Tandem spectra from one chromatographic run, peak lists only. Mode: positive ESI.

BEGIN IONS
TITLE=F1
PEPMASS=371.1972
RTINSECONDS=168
110.0815 273
124.0702 264
133.0521 304
138.0546 260
152.0768 295
163.0836 273
165.0311 277
180.9497 246
209.9493 273
227.1246 264
234.0937 251
238.1211 260
240.9214 277
243.9266 312
251.1122 246
254.8824 277
255.0730 277
258.8983 273
263.0456 246
281.0779 282
290.8984 246
294.9483 260
299.9113 308
300.1906 269
307.3846 339
308.9078 277
309.9336 295
314.9217 326
324.1927 255
335.1630 308
341.2495 251
341.9815 255
344.2412 246
350.7111 255
354.8909 414
371.1942 999
END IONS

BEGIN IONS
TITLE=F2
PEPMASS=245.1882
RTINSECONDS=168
97.9941 999
99.9901 460
110.0857 486
110.9728 637
122.0281 486
123.0680 451
123.9306 601
135.9766 451
140.0093 575
141.0232 902
143.0041 513
143.9958 610
153.0144 628
153.0538 486
159.0376 451
163.9056 521
164.0712 486
172.1029 504
181.9201 442
182.1537 469
184.9714 601
185.0147 442
192.9180 575
194.9106 451
197.0754 813
200.9386 451
201.0966 513
209.9291 460
210.9077 557
213.9243 504
214.0757 460
214.9297 477
216.9447 575
217.9366 530
230.9256 610
236.0680 504
END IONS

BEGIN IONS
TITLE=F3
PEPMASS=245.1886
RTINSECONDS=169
96.9998 339
97.9941 328
98.9837 311
107.0499 311
109.1023 278
110.0710 350
131.0009 322
132.0714 383
132.9259 350
137.0012 361
141.0285 305
148.0287 350
150.9486 427
160.9078 372
161.0797 350
162.9312 316
174.0587 316
174.9000 328
176.1101 294
177.9027 405
181.9147 328
182.9389 305
182.9820 311
184.9281 311
185.9064 278
186.8955 405
198.9321 305
199.9242 278
212.9227 333
214.8947 278
227.0467 333
230.9360 999
231.1282 300
231.9307 366
236.9494 372
239.9395 339
END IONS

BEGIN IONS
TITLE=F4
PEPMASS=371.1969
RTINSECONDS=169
112.0783 331
121.1021 311
147.1196 367
163.9999 306
175.0000 346
192.1089 286
193.0507 381
203.9259 331
207.0870 311
209.0879 346
213.8894 306
233.9841 311
234.0206 391
237.1363 331
240.9641 356
242.8927 296
260.9164 321
261.0515 291
269.9658 291
271.0000 311
274.8932 326
276.8830 341
279.0131 351
285.2037 291
286.8731 296
292.0468 341
292.9420 326
305.1770 351
315.1336 301
321.8962 321
330.8920 306
350.8676 326
353.1865 321
354.8950 889
359.2476 311
371.1946 999
END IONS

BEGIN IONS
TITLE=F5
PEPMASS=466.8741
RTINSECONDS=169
111.0525 576
144.9000 483
163.0226 466
180.0700 550
187.0996 652
188.0372 500
217.1060 440
235.0386 635
274.8923 508
275.0712 457
295.0919 542
296.8860 457
305.1730 525
316.8492 550
321.3929 593
332.8633 449
334.8701 517
338.1756 500
339.8869 593
343.0238 542
349.7539 491
349.8693 449
352.8758 796
354.8870 533
357.8433 500
367.1339 745
368.8910 669
370.8904 999
372.8877 483
389.8130 525
390.9130 550
397.8492 508
398.0993 449
416.8469 525
428.8332 466
458.6659 491
END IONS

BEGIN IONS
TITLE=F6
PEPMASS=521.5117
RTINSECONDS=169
130.0482 365
135.0545 567
178.0062 388
228.9910 440
306.8754 507
309.0023 395
311.1927 403
324.1317 447
356.1474 492
380.1942 432
390.1382 395
393.8855 373
402.4313 500
409.9357 477
412.0984 388
413.4043 432
414.8096 373
423.4431 447
424.4783 768
425.8505 410
427.8735 507
428.0876 447
429.8559 403
433.8593 410
441.0855 395
442.4994 999
442.8302 500
478.8213 395
479.2263 388
480.4865 977
484.8411 395
496.9624 388
498.5004 671
506.2379 373
507.5056 418
519.3204 462
END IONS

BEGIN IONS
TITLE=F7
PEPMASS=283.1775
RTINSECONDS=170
107.0499 468
110.0982 429
110.9749 437
143.1160 421
150.0964 539
162.9159 460
166.0195 460
167.1574 460
169.0488 437
173.0441 585
175.0632 515
175.8910 460
176.1128 492
179.9071 453
182.9093 484
182.9362 429
186.0150 468
187.1214 460
191.0704 492
194.9495 546
208.8779 593
215.9083 445
221.9269 460
222.1138 460
226.8998 445
239.0341 531
242.0466 429
244.9191 492
250.9262 468
252.9162 468
252.9510 656
260.9145 999
263.1457 554
264.9276 531
269.9265 546
278.9300 554
END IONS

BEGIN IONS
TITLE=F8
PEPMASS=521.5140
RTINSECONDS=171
144.0675 310
287.0518 337
311.9690 299
314.1134 304
325.8718 348
350.1076 304
353.1715 364
379.8450 299
380.6561 380
384.0105 375
389.8631 358
390.8540 288
423.9593 337
424.4758 320
428.3923 282
442.4982 803
445.0148 337
449.0248 369
451.5016 999
452.4992 402
455.7467 423
460.1888 364
462.6811 391
463.3063 331
465.7943 288
467.0665 358
480.4872 331
481.0012 413
481.1321 288
489.9949 331
497.3174 331
498.9934 299
507.2862 315
513.2744 326
519.1728 310
519.6334 413
END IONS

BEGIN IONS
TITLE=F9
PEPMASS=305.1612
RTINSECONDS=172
110.0710 377
123.0084 342
133.0751 320
140.0070 320
146.0853 462
147.0737 342
148.1061 320
158.9070 342
162.0939 320
167.0185 342
169.0410 314
173.0886 331
175.0869 400
177.0860 320
178.0699 360
182.9416 331
194.9162 371
207.0039 320
213.0636 331
216.9242 320
221.0579 371
225.8996 502
227.8833 542
229.8852 342
232.1732 365
237.8777 891
240.9302 337
245.8965 440
248.9409 468
260.9211 371
261.1640 320
261.9203 639
263.9069 999
268.1703 354
300.0458 365
305.1570 440
END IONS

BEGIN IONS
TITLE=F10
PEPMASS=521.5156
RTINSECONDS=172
115.0389 495
135.1147 555
151.9724 495
225.1046 546
279.9214 495
312.1272 487
350.9273 452
352.0690 555
361.3417 435
363.1485 529
384.4513 726
386.8706 512
392.4570 478
395.9460 563
402.0920 504
408.8525 470
416.3391 435
428.0917 649
433.9837 504
442.2273 452
442.4967 444
447.8532 487
448.8857 538
448.9953 555
449.4973 487
451.4995 487
454.1633 529
456.8392 538
460.9447 452
472.8434 572
477.8071 435
479.1523 435
498.5048 999
499.4812 504
502.9386 563
507.4896 555
END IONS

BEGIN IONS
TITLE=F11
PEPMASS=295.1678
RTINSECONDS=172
116.0718 414
117.9970 360
119.9986 349
123.0449 355
136.0795 615
149.0231 355
170.9285 573
180.0166 337
196.0431 390
196.9218 402
205.1127 355
207.9700 367
208.1020 372
212.0712 473
214.9237 461
217.0473 378
217.9308 349
219.0692 378
219.9214 384
221.9395 414
224.9016 367
230.9305 402
232.9654 343
233.9020 455
249.1607 573
254.1648 455
255.0730 491
255.9128 414
259.0552 372
260.9151 999
261.9139 355
268.9106 384
269.9249 573
270.9290 473
272.0855 378
278.1038 378
END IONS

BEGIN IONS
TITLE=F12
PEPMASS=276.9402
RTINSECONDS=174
101.0156 415
103.0581 404
115.0560 298
117.0348 292
118.0684 370
121.0780 309
134.9427 999
144.0866 314
147.9875 421
149.0255 292
152.9543 640
160.9835 326
162.9341 393
168.9211 359
170.9664 600
177.0902 337
183.9316 370
188.0676 292
188.0863 370
190.0484 337
190.1005 292
191.9393 303
197.9033 320
201.9413 331
203.0656 494
212.0857 387
213.9243 292
218.8984 393
220.9112 410
231.9322 326
232.9229 326
235.0233 359
238.0873 303
239.9396 309
253.9205 348
266.9528 337
END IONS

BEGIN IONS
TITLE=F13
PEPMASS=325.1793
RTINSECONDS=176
101.0576 256
107.0655 123
110.0836 145
113.0962 107
125.0252 110
128.0655 107
134.9422 233
145.0797 117
159.0365 179
162.0559 121
164.9596 126
169.0669 114
189.1045 109
194.9273 109
196.9106 112
203.9202 130
204.0054 137
207.1147 999
208.1185 145
226.9097 193
227.8901 147
229.1206 107
242.0745 107
260.9035 105
263.9061 126
265.8613 105
266.1080 145
268.0008 105
269.9222 177
276.9204 138
279.1727 109
288.8974 130
294.0364 119
306.9347 110
315.0877 112
325.1810 151
END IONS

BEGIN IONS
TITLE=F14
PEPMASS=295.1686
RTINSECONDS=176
95.0603 105
97.0777 307
101.0605 122
107.0519 124
121.0737 109
133.0768 446
136.0634 107
140.9113 111
143.9958 129
145.0390 133
152.0705 112
157.0809 107
167.9199 120
173.0598 111
176.0684 111
176.0969 111
176.9404 114
177.1084 277
179.1258 109
184.0928 126
185.0472 105
195.1154 999
195.9088 137
197.1240 152
205.0870 127
217.0415 202
229.9588 111
239.9365 124
245.0874 165
248.9189 116
249.1685 109
254.9078 112
260.9181 178
261.9171 122
270.9174 126
295.1653 407
END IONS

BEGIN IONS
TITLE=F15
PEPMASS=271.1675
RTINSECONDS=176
97.9923 375
110.0690 280
111.0819 267
125.9862 457
128.0474 240
130.9076 253
140.9150 430
141.0266 280
144.9671 298
155.0373 307
159.0334 999
161.0315 258
163.0506 280
165.0107 258
167.9225 235
173.9327 380
176.9404 240
177.0449 416
183.9038 258
191.8867 253
193.1032 244
195.9066 244
198.0601 276
207.0011 258
208.9326 249
212.9212 294
226.0372 276
226.0582 289
237.8602 235
238.1488 344
238.9233 267
239.9242 244
240.9333 289
242.9206 289
252.9131 276
271.1639 466
END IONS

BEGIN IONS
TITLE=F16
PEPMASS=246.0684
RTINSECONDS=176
100.0100 300
103.0548 416
107.0499 311
134.9433 322
141.0253 278
142.1035 283
144.0627 433
156.0823 316
159.0324 999
159.1003 344
164.9800 316
165.9221 283
167.0005 294
171.9619 372
172.0272 316
176.8954 328
177.0453 494
181.0381 311
183.9551 328
192.9180 350
194.9967 305
197.9005 339
198.0777 827
198.9153 294
199.0922 455
200.0818 294
200.9527 344
201.9441 283
204.9275 383
216.0843 627
218.8984 283
223.9297 311
228.1245 350
230.9326 455
236.9157 322
236.9561 333
END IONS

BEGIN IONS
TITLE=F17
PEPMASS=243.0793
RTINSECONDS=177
101.9488 93
106.9819 97
115.0282 120
124.0414 119
125.9370 97
128.9566 102
131.9772 110
138.0663 97
141.0639 97
142.0656 164
150.0135 97
152.9529 183
155.0100 93
157.9301 93
159.0368 142
164.9238 112
166.9388 115
168.0644 274
170.0627 132
174.0509 112
177.0526 113
189.9387 110
194.9801 90
195.0585 173
195.9121 105
197.0739 999
198.0798 146
200.9470 100
202.9550 95
212.9228 115
215.0844 413
216.0867 98
226.1060 93
230.9441 122
239.0495 108
239.9396 102
END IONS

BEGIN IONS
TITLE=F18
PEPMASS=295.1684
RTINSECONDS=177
97.9892 431
101.0684 294
121.0783 396
122.0589 309
122.0831 330
124.1145 345
133.0780 852
135.0870 309
135.9418 365
145.0438 355
146.0426 340
161.0745 330
162.0983 314
163.0430 385
178.0912 294
185.9037 299
189.0757 299
194.0197 325
194.9550 487
195.1157 999
196.1179 522
198.0237 669
209.1346 330
211.9118 365
214.9148 294
222.9302 335
223.1442 335
234.8952 350
249.1576 335
251.9013 350
255.1207 335
260.9228 654
260.9775 385
261.9219 320
268.3332 345
276.8998 304
END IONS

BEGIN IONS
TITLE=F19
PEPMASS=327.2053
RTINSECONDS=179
101.0616 577
109.0482 482
112.0615 551
122.0633 586
135.0823 620
147.0689 500
163.0455 577
178.9341 784
180.0914 500
188.8978 568
191.0539 482
198.1161 620
203.9003 551
214.9531 482
216.9330 706
219.8741 525
226.0342 525
226.0911 525
226.9147 603
234.0572 508
242.8958 680
245.8992 999
247.9841 508
251.9329 517
258.9175 551
260.9209 620
261.9236 534
262.9262 913
270.9935 620
283.1371 818
285.0760 517
308.1108 500
308.2011 525
310.8171 525
317.0868 525
319.1029 517
END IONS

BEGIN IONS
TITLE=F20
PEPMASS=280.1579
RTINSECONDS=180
97.9941 372
101.0644 449
105.0741 331
118.0662 349
120.0842 828
121.0922 520
130.1004 443
132.0440 355
137.0719 337
143.0588 331
148.0775 875
149.0788 360
150.0623 337
152.9725 337
162.9378 343
164.0891 360
165.1078 331
165.9939 396
166.0807 367
166.9053 355
169.0773 337
177.9903 337
180.1026 999
181.0621 360
185.9254 414
186.9227 337
189.0209 402
199.0051 337
208.9038 331
212.9391 408
220.0365 349
220.9319 414
230.0312 349
231.9216 372
236.9678 372
246.0667 360
END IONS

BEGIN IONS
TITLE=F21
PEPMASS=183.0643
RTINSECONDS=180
88.9552 454
96.9959 257
97.9587 417
97.9961 368
98.9619 374
106.9653 638
115.9716 423
116.0036 319
116.9337 386
117.9365 270
118.9436 264
122.9476 257
123.0150 343
124.9755 723
125.9728 435
131.0829 368
132.9718 343
133.0544 374
133.9780 490
134.9429 999
138.9547 288
140.9628 533
142.9882 337
143.9958 313
146.0618 306
152.9535 686
156.9787 386
158.9618 313
162.9718 325
168.0515 490
168.9738 349
174.9500 343
174.9868 288
175.9755 343
176.9850 349
178.9261 288
END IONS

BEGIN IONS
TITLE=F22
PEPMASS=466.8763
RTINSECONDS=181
103.0581 460
121.0802 518
171.0732 424
177.1027 410
178.1071 618
179.0806 582
238.0935 453
242.1302 388
274.8974 402
290.0267 410
291.3466 402
294.8992 460
298.1390 395
308.1912 453
310.9183 439
316.8450 999
320.8188 417
323.1829 424
324.8487 388
329.0988 474
333.8890 417
334.8716 618
343.0754 453
346.8123 467
353.8712 395
356.3202 518
359.3885 439
361.1185 424
370.8885 783
375.8064 402
376.8230 417
390.6573 402
422.8495 417
446.8513 518
446.8850 402
452.1763 402
END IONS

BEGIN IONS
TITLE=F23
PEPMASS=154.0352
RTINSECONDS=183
100.9496 235
102.0483 514
106.0576 146
111.9814 154
113.9656 186
116.9336 740
117.0003 251
117.9278 222
118.9349 178
124.9496 97
128.0159 243
128.0507 615
129.0592 501
130.0677 409
132.0465 356
133.0539 999
133.9812 283
134.0204 194
134.9430 825
136.1089 259
136.9391 226
140.0376 218
145.0509 214
146.0634 380
146.9748 190
END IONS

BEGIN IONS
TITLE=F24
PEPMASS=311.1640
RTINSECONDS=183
108.0488 166
110.0940 159
112.0406 308
139.0431 182
148.0722 156
149.0742 202
156.8939 151
175.0855 204
190.1005 267
193.0562 184
193.0993 618
194.1022 202
196.9246 154
199.1146 177
208.0676 164
209.1331 376
210.1329 204
211.1102 999
212.0988 282
230.9588 194
233.8958 166
241.9352 151
252.8846 166
253.1019 156
259.8983 222
260.9807 214
264.9146 182
266.9105 159
267.1446 154
269.9265 189
273.8908 245
276.9154 285
283.9078 161
293.1530 230
294.9200 230
311.1615 429
END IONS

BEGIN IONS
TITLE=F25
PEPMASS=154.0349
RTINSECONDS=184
101.0356 182
107.0499 129
107.9950 239
108.0302 255
111.0085 174
113.9656 133
116.9324 886
117.9408 243
118.9371 441
124.0170 202
125.9884 73
126.0063 255
126.9508 255
128.0485 214
129.0583 210
132.0417 186
133.0521 81
133.9789 214
134.9432 999
135.0198 101
138.9446 154
144.0489 230
146.0594 396
END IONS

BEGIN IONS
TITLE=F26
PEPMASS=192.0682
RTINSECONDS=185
116.9349 426
128.0490 999
130.9098 116
133.9812 480
140.0305 178
142.9755 410
145.0797 271
146.0642 573
147.0641 93
150.0891 232
150.9192 418
152.9504 666
154.0723 480
158.9723 472
161.9673 457
171.1382 93
172.8949 325
178.9208 457
182.9335 519
END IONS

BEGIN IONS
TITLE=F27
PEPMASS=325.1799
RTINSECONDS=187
101.0592 407
124.0777 823
126.0565 477
162.1015 306
166.1093 356
191.8745 306
193.9476 321
198.0377 296
200.0509 311
200.9386 321
203.9202 336
206.0972 296
207.1168 598
208.8722 316
208.9843 341
222.8856 311
223.1501 296
225.1303 728
226.1270 397
229.1296 331
230.0644 346
230.9364 326
234.9715 311
244.0230 351
246.9666 316
247.0604 407
251.9992 377
254.9223 311
271.9937 316
274.9128 321
278.1063 361
288.0913 311
307.1687 367
312.1413 316
317.9202 316
325.1788 999
END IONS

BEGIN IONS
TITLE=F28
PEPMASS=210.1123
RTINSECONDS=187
88.9512 199
97.9567 202
97.9705 183
106.9634 336
111.0839 164
115.9696 330
122.9514 510
124.9732 712
125.9750 172
128.0002 153
133.9614 229
133.9794 527
134.9416 180
134.9828 213
137.0975 194
138.1317 161
139.9622 202
140.9570 355
142.9834 999
143.9839 180
152.9110 156
152.9479 281
154.0822 175
154.9601 210
158.9732 251
161.9597 221
163.9667 180
171.9698 166
172.9721 156
174.9710 156
175.9781 153
176.9808 227
179.9525 164
190.9246 150
194.9089 232
200.9611 237
END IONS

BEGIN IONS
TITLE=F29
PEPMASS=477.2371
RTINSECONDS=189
116.0701 627
143.1231 608
152.0533 572
153.0661 527
162.0863 572
185.0689 608
190.9714 554
252.0972 490
268.9171 581
273.0976 590
275.9532 672
292.0979 509
308.9148 500
326.0766 726
333.1366 627
335.0573 518
337.4111 672
342.0477 590
345.1021 536
350.2081 509
355.9333 563
357.9713 599
358.3818 554
366.8823 681
369.1233 536
376.9106 563
378.8449 690
390.1225 563
395.1109 636
407.2364 654
417.1232 545
428.0093 608
448.4472 545
449.0585 518
475.3180 844
477.2381 999
END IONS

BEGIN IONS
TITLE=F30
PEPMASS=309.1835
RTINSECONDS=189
110.0585 619
115.0197 609
126.0957 619
138.0382 552
140.9599 514
145.1133 580
153.1129 514
163.1243 561
172.0428 571
176.0705 552
176.1128 599
182.1188 638
183.0200 609
185.0629 542
191.9986 523
199.1034 638
202.1252 628
203.0770 628
203.9173 676
204.9275 685
209.1599 628
216.8832 685
218.8778 580
222.9450 523
224.9084 999
227.0797 533
230.9376 542
231.1101 533
243.0550 523
248.9377 609
250.0568 533
252.9108 619
254.8855 571
258.9346 599
267.1707 695
281.3015 580
END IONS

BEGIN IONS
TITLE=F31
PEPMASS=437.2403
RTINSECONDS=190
101.0556 156
118.0013 161
127.0450 166
160.0405 149
162.1091 146
164.0356 161
173.0624 154
193.1309 177
200.9837 156
243.0136 192
251.1028 164
259.0624 172
260.9100 159
261.9203 156
275.1108 174
287.9574 159
293.0306 177
293.9034 169
295.1979 156
296.8586 169
300.0906 146
305.8582 161
308.9813 154
318.0408 197
322.3284 195
325.9365 172
338.3037 179
340.0373 143
350.3161 164
367.3627 164
367.8741 166
376.3737 146
398.3614 197
414.1087 161
422.1500 190
437.2426 999
END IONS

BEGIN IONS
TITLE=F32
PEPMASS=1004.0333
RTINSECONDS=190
299.1536 268
328.1932 118
341.0840 170
563.7575 397
599.2381 149
607.3035 252
720.7524 62
721.7572 77
748.4222 283
808.1235 237
821.9982 62
840.6642 288
904.7668 216
927.1909 144
933.3702 88
944.0012 999
945.0076 180
945.9985 170
946.0536 185
948.6754 57
950.2330 103
END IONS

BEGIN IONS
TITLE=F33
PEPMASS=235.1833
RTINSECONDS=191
97.0527 488
101.9519 488
117.9343 409
121.0386 582
123.9571 527
132.0394 637
132.9053 731
143.9505 653
146.9121 999
150.0379 464
150.9142 432
158.9898 503
160.0355 480
160.9911 464
168.9298 432
168.9841 582
176.9033 488
179.0406 527
182.9631 543
183.9443 440
184.9281 448
185.9607 448
190.9026 417
191.9461 535
192.9622 834
193.9449 425
200.9462 763
201.1502 503
203.9315 432
211.9321 488
212.9445 574
215.9200 417
216.9476 440
217.9249 472
218.9355 857
230.8862 519
END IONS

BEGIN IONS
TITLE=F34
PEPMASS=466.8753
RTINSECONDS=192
116.0744 305
139.1229 372
168.1031 339
197.1062 316
200.0706 384
227.0827 350
250.0789 310
270.8461 305
274.9029 429
275.0085 390
305.3816 423
311.8987 305
317.9379 429
330.1755 322
332.8715 350
334.8626 435
335.8702 316
336.8929 384
338.1170 310
340.0814 316
342.9059 305
348.8166 440
352.8724 429
362.8375 310
364.8761 412
368.8915 999
370.8878 734
372.8828 463
374.8849 339
378.3299 327
381.0756 310
383.1171 322
388.8970 502
403.0104 372
403.4939 310
408.4904 429
END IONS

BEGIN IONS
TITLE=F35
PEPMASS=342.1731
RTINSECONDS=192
108.0778 589
117.0649 482
134.9435 571
143.1160 580
152.1417 544
185.1041 606
190.9384 598
194.9134 544
215.0581 490
216.9330 508
217.9983 473
227.0827 669
228.9760 518
236.9104 580
236.9336 571
237.1241 642
247.0792 571
248.9189 508
252.9352 544
260.9196 553
265.0944 500
270.9202 490
272.1808 544
282.0858 580
290.8988 999
291.9108 696
295.0440 490
297.1102 990
299.8803 687
299.9113 580
312.9329 945
321.0184 651
322.1492 518
326.2096 580
330.3961 678
338.8896 482
END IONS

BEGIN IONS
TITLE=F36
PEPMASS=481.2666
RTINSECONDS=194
116.0701 74
143.0826 84
150.0940 79
159.1176 75
164.9877 81
196.0375 79
228.0674 88
235.1240 78
242.0652 81
250.0159 84
265.0701 74
276.9326 78
283.0868 84
284.0587 78
300.0182 121
326.1234 106
327.8904 75
335.3051 94
335.9286 79
339.8172 88
342.9390 92
347.8657 74
354.2869 99
365.0890 77
370.1832 74
375.9492 74
376.9067 81
382.9154 116
384.8885 91
404.1058 77
406.4135 74
417.9976 87
433.1631 95
443.1569 92
479.2394 77
481.2672 999
END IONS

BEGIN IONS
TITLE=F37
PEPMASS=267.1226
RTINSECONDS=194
97.9922 557
105.0700 631
117.9602 508
118.0683 467
121.0277 426
133.0636 508
134.9458 999
136.0462 557
136.0927 500
136.9717 516
137.0439 434
146.0907 385
171.9985 459
175.0395 401
176.0045 393
181.9040 418
185.0553 442
190.8779 401
192.0344 418
195.1190 598
195.9929 467
200.0368 442
200.9244 483
206.9295 426
206.9953 532
209.0217 434
212.0654 385
216.0925 385
217.9778 410
221.9388 524
233.9871 459
234.9318 442
238.9049 622
238.9510 467
249.9498 606
254.1077 442
END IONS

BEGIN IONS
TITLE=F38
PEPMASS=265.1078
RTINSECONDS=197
109.0981 531
116.0315 576
119.0109 486
119.0847 486
124.0680 477
129.9824 459
136.0764 441
148.0722 522
150.0940 549
151.0195 459
155.0001 522
156.0350 477
162.0306 495
162.9378 819
168.0824 540
171.0003 549
176.8994 531
177.0596 603
180.9658 567
182.9685 504
183.9551 666
185.9498 783
187.0342 540
191.0676 576
193.0452 531
194.9189 999
197.1145 513
203.0316 549
211.9553 468
212.9216 540
221.9922 657
224.8807 468
226.0013 612
229.0091 486
235.8540 612
239.9400 504
END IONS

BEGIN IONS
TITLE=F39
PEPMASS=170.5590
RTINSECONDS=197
97.9567 317
100.9896 286
105.0741 302
106.9613 500
106.9778 385
113.9656 312
114.0357 270
115.9693 552
116.9348 999
120.9970 297
121.0758 270
124.8651 286
124.9750 411
125.0364 323
128.0474 364
128.0654 364
130.9554 281
132.0027 302
132.0508 291
133.1016 697
133.9777 359
134.9419 463
135.9395 328
136.0462 390
139.0088 338
141.0356 276
142.9874 385
143.0062 291
150.0175 291
150.9119 291
150.9730 276
151.1173 265
152.9528 759
153.0267 328
153.0710 343
165.0260 265
END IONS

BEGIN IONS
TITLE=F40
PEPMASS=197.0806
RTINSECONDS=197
97.0390 193
105.0333 116
108.0488 158
113.9443 197
116.9300 208
116.9982 158
117.0994 139
120.9598 158
122.9497 340
123.0283 266
133.0981 193
133.9927 189
135.9395 154
136.0764 189
138.9549 590
139.0056 228
140.9614 343
141.9612 185
143.9433 251
144.9263 193
145.0941 123
150.0915 228
150.9568 170
152.9479 127
153.0193 220
156.9631 821
157.9680 181
158.9698 366
168.0360 139
172.9498 158
174.9718 999
175.0500 220
175.9728 212
176.9870 281
178.9181 212
194.9162 166
END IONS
